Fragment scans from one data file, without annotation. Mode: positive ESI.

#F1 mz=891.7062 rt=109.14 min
891.702; 999 | 597.485; 217 | 595.474; 112 | 145.100; 55 | 219.209; 35 | 362.927; 32 | 578.521; 31 | 789.388; 31 | 591.497; 29 | 158.962; 29 | 631.565; 29 | 468.400; 28 | 581.347; 24 | 580.533; 24 | 590.483; 24 | 458.850; 23 | 259.203; 23 | 257.195; 22 | 883.076; 22 | 263.239; 21 | 848.717; 21 | 611.460; 20 | 546.456; 20 | 593.508; 20 | 833.572; 20 | 882.501; 20 | 287.135; 20 | 744.384; 18

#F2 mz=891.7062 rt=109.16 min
891.705; 999 | 597.489; 167 | 595.468; 135 | 261.222; 52 | 874.759; 50 | 263.235; 45 | 590.480; 40 | 46.065; 39 | 123.114; 38 | 875.709; 35 | 589.469; 33 | 233.222; 31 | 725.821; 31 | 616.604; 29 | 226.947; 28 | 216.917; 26 | 291.187; 26 | 264.202; 26 | 823.658; 26 | 618.517; 25 | 631.626; 24 | 777.510; 23 | 794.669; 23 | 577.512; 21 | 341.303; 21 | 563.229; 21 | 606.542; 21 | 135.113; 21

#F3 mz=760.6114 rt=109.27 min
184.073; 999 | 345.234; 90 | 85.066; 70 | 750.734; 67 | 86.095; 64 | 521.919; 61 | 369.353; 57 | 90.975; 54 | 261.252; 46 | 532.450; 44 | 482.422; 41 | 692.591; 37 | 46.065; 35 | 683.524; 33 | 683.557; 32 | 308.289; 30 | 496.437; 20

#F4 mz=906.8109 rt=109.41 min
46.066; 999 | 226.949; 85 | 889.675; 57 | 575.495; 46 | 629.543; 40 | 430.909; 30 | 605.533; 30 | 838.625; 30 | 566.883; 27 | 105.066; 27 | 610.503; 27 | 264.232; 26 | 630.543; 21 | 47.068; 21

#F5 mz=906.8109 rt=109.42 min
46.066; 999 | 609.491; 43 | 633.503; 33 | 829.719; 32 | 362.919; 30 | 175.108; 29 | 624.575; 25

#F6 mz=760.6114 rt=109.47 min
184.073; 999 | 46.066; 171 | 369.346; 79 | 565.511; 48 | 504.411; 46 | 71.072; 44 | 121.099; 42 | 57.070; 39 | 560.461; 37 | 186.074; 36 | 683.541; 36 | 491.038; 33 | 185.076; 25 | 736.526; 25 | 518.418; 24 | 179.176; 21

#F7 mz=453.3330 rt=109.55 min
187.036; 999 | 318.791; 348 | 453.333; 284 | 408.785; 216 | 363.787; 138 | 319.796; 123 | 289.791; 121 | 273.797; 88 | 172.858; 49 | 379.781; 46 | 262.861; 29 | 408.687; 29 | 188.038; 28 | 62.981; 27 | 383.838; 21

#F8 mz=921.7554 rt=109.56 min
921.743; 999 | 46.066; 339 | 47.068; 24 | 319.220; 23 | 789.984; 11 | 639.495; 9 | 79.055; 8 | 617.443; 8 | 327.223; 7

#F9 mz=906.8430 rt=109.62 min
46.066; 999 | 226.949; 60 | 133.097; 43 | 906.848; 40 | 297.239; 31 | 605.568; 29 | 255.748; 27 | 770.772; 22 | 93.068; 22 | 633.505; 21 | 604.530; 21 | 298.040; 20 | 804.485; 20

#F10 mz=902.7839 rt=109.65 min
853.720; 999 | 902.787; 385 | 597.490; 384 | 324.138; 213 | 575.504; 206 | 834.597; 192 | 776.563; 174 | 835.687; 159 | 573.486; 148 | 577.505; 136 | 283.201; 126 | 139.153; 120 | 219.204; 114 | 599.500; 112 | 571.473; 110 | 598.481; 109 | 605.506; 109 | 839.787; 96 | 133.095; 94 | 95.084; 89 | 109.103; 89 | 612.466; 88 | 237.243; 87 | 547.198; 86 | 853.818; 84 | 207.211; 75 | 834.651; 74 | 854.716; 73

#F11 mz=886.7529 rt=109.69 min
575.500; 999 | 599.499; 597 | 573.493; 356 | 100.113; 328 | 603.527; 315 | 576.515; 214 | 60.081; 206 | 601.519; 142 | 604.535; 119 | 153.125; 117 | 237.218; 116 | 83.088; 115 | 284.017; 107 | 682.780; 107 | 525.473; 100 | 869.715; 100 | 184.074; 99 | 259.204; 95 | 602.517; 93 | 806.636; 92 | 589.475; 87 | 498.892; 84 | 627.524; 82 | 825.681; 81 | 219.207; 77 | 313.273; 75 | 799.691; 69 | 295.165; 68

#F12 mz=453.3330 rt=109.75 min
187.036; 999 | 318.790; 429 | 408.785; 277 | 453.333; 250 | 273.793; 96 | 363.786; 88 | 289.791; 72 | 274.802; 48 | 290.784; 43 | 100.110; 38 | 257.119; 34 | 101.114; 27 | 174.875; 27 | 317.801; 26 | 325.210; 25 | 319.799; 24

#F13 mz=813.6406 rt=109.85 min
813.637; 999 | 184.071; 919 | 226.948; 86 | 480.252; 64 | 677.843; 54 | 557.417; 49 | 609.886; 46 | 772.945; 40 | 711.357; 38 | 698.474; 38 | 676.776; 38 | 634.422; 38 | 633.620; 32 | 628.539; 31 | 555.068; 28 | 294.931; 26 | 185.072; 24 | 727.513; 24 | 765.496; 23 | 729.473; 23 | 769.581; 19 | 151.144; 19

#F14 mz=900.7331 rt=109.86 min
74.096; 999 | 100.110; 634 | 56.059; 324 | 748.651; 244 | 335.258; 238 | 841.590; 197 | 75.100; 175 | 69.071; 157 | 100.044; 137 | 550.489; 127 | 594.818; 119 | 483.192; 116 | 99.079; 103 | 832.477; 103 | 603.532; 98 | 313.269; 97 | 832.593; 92 | 700.559; 91 | 718.624; 90 | 496.435; 85 | 833.569; 72 | 124.085; 72 | 414.354; 70 | 618.913; 69 | 575.499; 66 | 619.455; 57 | 615.483; 57 | 882.847; 56

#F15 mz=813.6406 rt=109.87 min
813.634; 999 | 184.073; 369 | 519.435; 76 | 657.954; 61 | 671.743; 52 | 128.107; 41 | 629.533; 37 | 173.062; 30 | 90.975; 28 | 369.346; 27 | 567.149; 25 | 780.549; 25 | 226.945; 24 | 583.795; 23 | 610.749; 22 | 627.516; 21 | 749.828; 19 | 86.096; 13 | 263.235; 12 | 630.618; 11 | 167.066; 10 | 185.070; 9 | 312.897; 9 | 305.689; 7

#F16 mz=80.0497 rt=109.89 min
80.049; 999 | 77.038; 178 | 78.033; 155 | 53.033; 19

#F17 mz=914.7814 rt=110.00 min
46.065; 999 | 847.677; 524 | 914.774; 402 | 615.492; 182 | 277.212; 114 | 852.721; 97 | 597.485; 96 | 641.504; 95 | 613.469; 94 | 740.833; 84 | 616.495; 83 | 337.274; 79 | 259.200; 78 | 241.186; 76 | 575.497; 70 | 603.535; 66 | 140.067; 63 | 601.518; 63 | 557.453; 63 | 90.089; 60 | 642.847; 60 | 575.773; 60 | 620.515; 59 | 567.425; 58 | 574.884; 58 | 605.543; 57 | 617.404; 54 | 700.822; 50

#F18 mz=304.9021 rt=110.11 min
168.866; 999 | 198.876; 404 | 128.963; 238 | 96.938; 181 | 242.866; 155 | 199.877; 148 | 126.947; 145 | 210.874; 140 | 180.865; 132 | 51.940; 127 | 57.069; 119 | 228.885; 118 | 82.959; 113 | 139.859; 113 | 169.877; 111 | 214.874; 103 | 158.973; 88 | 90.976; 86 | 166.884; 75 | 149.130; 72 | 164.869; 71 | 182.873; 68 | 254.868; 59 | 91.052; 53 | 275.004; 51 | 184.852; 48 | 42.033; 43 | 210.912; 30

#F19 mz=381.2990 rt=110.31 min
111.115; 999 | 90.976; 546 | 335.168; 514 | 244.979; 378 | 146.907; 332 | 45.035; 249 | 259.127; 217 | 138.034; 203 | 147.079; 110 | 111.146; 70 | 121.097; 69 | 236.131; 68 | 335.218; 46 | 264.156; 29

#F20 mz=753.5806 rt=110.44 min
693.553; 999 | 753.575; 942 | 509.458; 327 | 325.215; 268 | 88.112; 254 | 694.560; 217 | 495.438; 206 | 537.483; 192 | 481.420; 191 | 485.282; 144 | 571.059; 70 | 227.952; 67 | 617.967; 65 | 696.394; 48 | 389.302; 44 | 525.424; 37 | 694.351; 36 | 523.468; 33 | 467.404; 30 | 510.808; 23

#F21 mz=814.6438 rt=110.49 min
814.635; 999 | 184.073; 189 | 495.430; 24 | 400.331; 24 | 723.693; 24 | 629.529; 23 | 99.079; 20 | 638.530; 19 | 653.826; 19 | 575.505; 19 | 123.044; 15 | 542.749; 13 | 630.016; 12 | 796.654; 11 | 730.470; 11 | 135.113; 10 | 612.318; 10 | 634.590; 9 | 661.006; 8 | 576.436; 7 | 659.266; 7 | 626.512; 7 | 579.779; 6 | 559.412; 5

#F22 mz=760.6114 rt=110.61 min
184.072; 999 | 369.349; 68 | 515.031; 39 | 478.307; 26 | 506.453; 24 | 46.068; 24 | 504.404; 23 | 503.412; 21 | 184.131; 21 | 518.324; 20

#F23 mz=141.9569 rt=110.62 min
56.943; 999 | 67.935; 468 | 51.940; 152 | 52.948; 131 | 100.931; 91 | 59.930; 68 | 74.954; 58 | 43.053; 40 | 96.938; 40 | 79.047; 38 | 44.057; 30 | 53.939; 30 | 55.933; 29 | 57.071; 27 | 49.945; 20

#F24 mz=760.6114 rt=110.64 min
184.073; 999 | 86.094; 95 | 46.067; 93 | 73.046; 84 | 185.071; 76 | 90.976; 60 | 504.413; 47 | 518.419; 45 | 546.447; 42 | 640.571; 42 | 99.047; 41 | 559.455; 40 | 431.289; 38 | 340.287; 37 | 175.147; 34 | 522.522; 31 | 166.061; 31 | 668.029; 28 | 538.494; 25 | 369.348; 23

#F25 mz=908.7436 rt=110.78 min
908.736; 999 | 891.706; 218 | 46.065; 169 | 892.699; 91 | 601.508; 77 | 643.550; 63 | 283.016; 52 | 602.517; 46 | 891.554; 44 | 226.946; 41 | 369.344; 39 | 626.494; 35 | 177.127; 34 | 772.472; 33 | 608.493; 32 | 649.517; 32 | 273.182; 32 | 329.208; 31 | 175.108; 30 | 891.628; 26 | 95.083; 23 | 111.077; 23 | 609.449; 23 | 177.157; 23 | 134.099; 22 | 849.739; 20 | 893.252; 19 | 613.486; 18

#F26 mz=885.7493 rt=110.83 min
575.501; 999 | 869.722; 58 | 613.478; 57 | 60.081; 49 | 313.271; 47 | 577.519; 42 | 601.519; 34 | 277.214; 22 | 153.126; 21

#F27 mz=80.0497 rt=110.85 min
80.051; 999 | 53.039; 732 | 51.022; 166 | 52.033; 63

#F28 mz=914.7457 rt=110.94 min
46.066; 999 | 659.465; 125 | 140.068; 117 | 847.668; 115 | 67.053; 72 | 139.143; 64 | 158.964; 63 | 666.862; 61 | 613.492; 59 | 702.616; 52 | 409.310; 50 | 780.543; 46 | 109.096; 43 | 603.523; 42 | 189.163; 42 | 550.995; 41 | 313.274; 40 | 368.384; 39 | 880.737; 39 | 356.169; 38 | 100.111; 37 | 879.757; 37 | 315.232; 36 | 760.562; 35 | 866.711; 34 | 896.849; 33 | 90.090; 33 | 900.097; 32

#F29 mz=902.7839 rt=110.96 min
902.773; 999 | 853.734; 829 | 575.508; 410 | 261.220; 376 | 269.225; 353 | 599.504; 310 | 642.433; 295 | 608.361; 275 | 231.205; 247 | 600.498; 237 | 307.209; 226 | 854.733; 214 | 96.076; 198 | 429.298; 195 | 380.189; 180 | 311.254; 180 | 835.667; 171 | 606.357; 168 | 871.530; 166 | 873.636; 164 | 573.488; 154 | 571.484; 150 | 617.504; 146 | 606.323; 144 | 127.070; 140 | 117.065; 134 | 327.005; 133 | 834.597; 133

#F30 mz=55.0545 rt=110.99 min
54.937; 999

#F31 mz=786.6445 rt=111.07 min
184.073; 999 | 185.076; 122 | 186.077; 67 | 86.098; 61 | 124.999; 56 | 780.551; 43 | 414.868; 39 | 582.873; 25 | 705.474; 23 | 601.515; 21

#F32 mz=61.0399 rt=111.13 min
44.014; 999 | 45.054; 226 | 46.061; 202 | 44.040; 31

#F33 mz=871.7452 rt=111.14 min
46.066; 999 | 871.733; 359 | 47.069; 111 | 804.548; 67 | 551.489; 49 | 123.112; 42 | 453.336; 39 | 337.268; 37 | 261.224; 30 | 327.207; 26 | 612.534; 24 | 158.963; 23 | 789.868; 22 | 615.488; 21 | 98.097; 20

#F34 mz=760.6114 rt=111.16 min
184.073; 999 | 185.076; 129 | 318.331; 76 | 661.708; 58 | 392.281; 56 | 367.326; 55 | 226.946; 47 | 147.117; 45 | 624.870; 43 | 742.598; 35 | 369.348; 33 | 529.528; 32 | 261.258; 31 | 206.052; 30 | 60.081; 26 | 420.893; 26 | 447.132; 23 | 401.382; 21 | 127.003; 21 | 488.866; 21

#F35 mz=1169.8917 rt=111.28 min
1169.886; 999 | 741.518; 751 | 740.517; 481 | 600.504; 340 | 599.500; 326 | 714.321; 180 | 430.358; 103 | 800.102; 67 | 149.137; 61 | 62.062; 60 | 913.734; 43 | 570.397; 43 | 925.210; 41 | 394.904; 37 | 165.089; 36 | 349.295; 34 | 571.398; 33 | 746.024; 30 | 978.543; 29 | 599.990; 28 | 1102.544; 26 | 226.952; 25 | 1152.225; 16

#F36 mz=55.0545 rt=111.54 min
53.039; 999 | 53.064; 57

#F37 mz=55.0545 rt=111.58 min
53.939; 999 | 54.937; 761 | 53.969; 22

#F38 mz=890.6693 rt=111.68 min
890.671; 999 | 599.506; 61 | 591.506; 53 | 617.520; 40 | 823.688; 39 | 317.203; 35 | 580.528; 34 | 873.749; 34 | 594.361; 33 | 315.194; 32 | 295.200; 30 | 577.520; 29 | 40.962; 25 | 583.254; 23 | 424.897; 19 | 505.419; 18 | 563.467; 18 | 686.947; 18 | 559.463; 16 | 507.391; 15 | 841.717; 14 | 117.067; 14 | 46.064; 13 | 315.815; 13 | 796.799; 12 | 472.814; 12 | 785.259; 12 | 578.508; 11

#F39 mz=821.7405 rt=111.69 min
46.066; 999 | 362.926; 99 | 522.454; 75 | 550.490; 68 | 821.732; 53 | 312.255; 45 | 549.464; 45 | 170.987; 44 | 543.440; 40 | 754.543; 39 | 548.475; 38 | 521.447; 37 | 659.393; 30 | 540.469; 29 | 86.060; 28 | 481.382; 28 | 803.726; 24 | 251.124; 24 | 754.513; 23

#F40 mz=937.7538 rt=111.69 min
937.742; 999 | 877.717; 400 | 626.523; 267 | 625.521; 107 | 86.095; 102 | 878.724; 81 | 616.494; 80 | 615.493; 54 | 622.496; 54 | 287.230; 52 | 842.013; 52 | 920.729; 49 | 627.524; 45 | 869.572; 44 | 81.068; 43 | 278.198; 42 | 886.738; 39 | 46.066; 39 | 794.567; 38 | 689.835; 37 | 624.513; 32 | 577.515; 31 | 381.288; 30 | 211.984; 28 | 111.858; 28 | 339.292; 26 | 90.975; 25 | 603.526; 24

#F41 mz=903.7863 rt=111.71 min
854.730; 999 | 598.493; 370 | 597.488; 153 | 576.504; 138 | 243.215; 130 | 261.219; 122 | 855.729; 115 | 575.502; 110 | 247.244; 107 | 574.488; 102 | 262.228; 93 | 396.332; 89 | 542.468; 77 | 573.492; 73 | 513.397; 72 | 113.095; 68 | 433.834; 68 | 264.238; 67 | 835.678; 66 | 427.880; 57 | 92.069; 54 | 99.081; 52 | 605.514; 46 | 573.303; 45 | 835.979; 44 | 836.724; 42 | 615.490; 42 | 573.438; 40

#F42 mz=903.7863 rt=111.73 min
854.731; 999 | 598.485; 277 | 576.505; 190 | 903.773; 180 | 855.744; 142 | 573.481; 117 | 627.545; 108 | 599.492; 93 | 150.135; 85 | 313.275; 82 | 600.498; 75 | 835.684; 73 | 574.499; 71 | 609.364; 70 | 575.498; 68 | 398.310; 65 | 85.101; 65 | 261.218; 64 | 47.068; 60 | 200.950; 59 | 577.521; 58 | 177.116; 57 | 730.591; 57 | 226.953; 55 | 853.723; 55 | 626.529; 54 | 632.901; 54 | 836.724; 53

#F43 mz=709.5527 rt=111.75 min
709.552; 999 | 191.068; 254 | 559.416; 137 | 46.064; 70 | 560.408; 56 | 184.072; 47 | 74.094; 44 | 81.069; 36 | 175.103; 33 | 664.411; 29 | 557.424; 27 | 558.422; 21 | 552.317; 18 | 372.896; 16 | 664.459; 15 | 412.360; 13 | 557.374; 13 | 552.346; 11 | 559.305; 8 | 560.474; 7 | 191.108; 7

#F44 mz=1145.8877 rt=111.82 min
1145.882; 999 | 717.523; 816 | 576.505; 733 | 575.499; 480 | 716.523; 410 | 226.949; 124 | 91.982; 108 | 577.507; 105 | 324.686; 65 | 718.521; 54 | 717.336; 52 | 874.632; 45 | 716.824; 40 | 1099.438; 39 | 718.423; 35 | 571.394; 34 | 720.881; 33 | 717.935; 32 | 721.017; 30 | 831.739; 29 | 1066.027; 25 | 571.876; 24 | 941.724; 23 | 295.183; 22 | 577.172; 22 | 1077.860; 20 | 717.614; 18 | 876.512; 16

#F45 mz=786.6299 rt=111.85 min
184.073; 999 | 100.113; 149 | 124.999; 55 | 226.945; 55 | 598.775; 54 | 718.985; 49 | 83.084; 49 | 221.072; 48 | 183.170; 35 | 86.058; 34 | 658.766; 32 | 319.254; 25 | 446.962; 25 | 365.975; 24 | 558.455; 22 | 700.725; 22 | 446.903; 21 | 582.780; 20

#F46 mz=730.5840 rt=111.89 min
670.558; 999 | 730.582; 164 | 184.072; 150 | 671.564; 92 | 231.196; 87 | 153.088; 77 | 301.215; 45 | 671.526; 36 | 378.014; 35 | 526.837; 33 | 660.356; 31 | 302.214; 30 | 689.941; 29 | 378.915; 28 | 158.963; 27 | 465.344; 26 | 137.095; 22

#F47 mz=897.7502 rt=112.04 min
897.743; 999 | 46.066; 666 | 47.069; 37 | 321.235; 30 | 74.097; 27 | 83.049; 17 | 619.471; 17

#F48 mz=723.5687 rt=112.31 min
723.567; 999 | 355.223; 100 | 46.066; 44 | 107.083; 34 | 369.346; 33 | 356.227; 25 | 519.868; 24 | 323.188; 19 | 657.759; 18 | 477.394; 16 | 625.503; 15 | 383.869; 12 | 323.204; 12 | 283.277; 12 | 370.009; 6

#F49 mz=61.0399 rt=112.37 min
44.013; 999 | 45.052; 242 | 44.093; 59

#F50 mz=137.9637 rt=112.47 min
96.939; 999 | 93.056; 611 | 64.976; 598 | 92.964; 287 | 55.053; 278 | 52.947; 146 | 96.976; 33

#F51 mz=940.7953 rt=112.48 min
46.066; 999 | 940.797; 196 | 140.068; 180 | 804.549; 57 | 873.697; 55 | 668.868; 47 | 311.236; 34 | 872.527; 33 | 479.355; 33 | 866.647; 28 | 924.550; 22 | 575.493; 22

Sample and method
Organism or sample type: Homo sapiens
Mass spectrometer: 6545 Q-TOF LC/MS
Study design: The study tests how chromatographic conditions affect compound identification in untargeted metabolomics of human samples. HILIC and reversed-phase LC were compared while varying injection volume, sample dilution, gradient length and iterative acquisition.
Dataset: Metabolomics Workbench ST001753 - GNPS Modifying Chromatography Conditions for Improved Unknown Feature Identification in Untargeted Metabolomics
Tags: GNPS
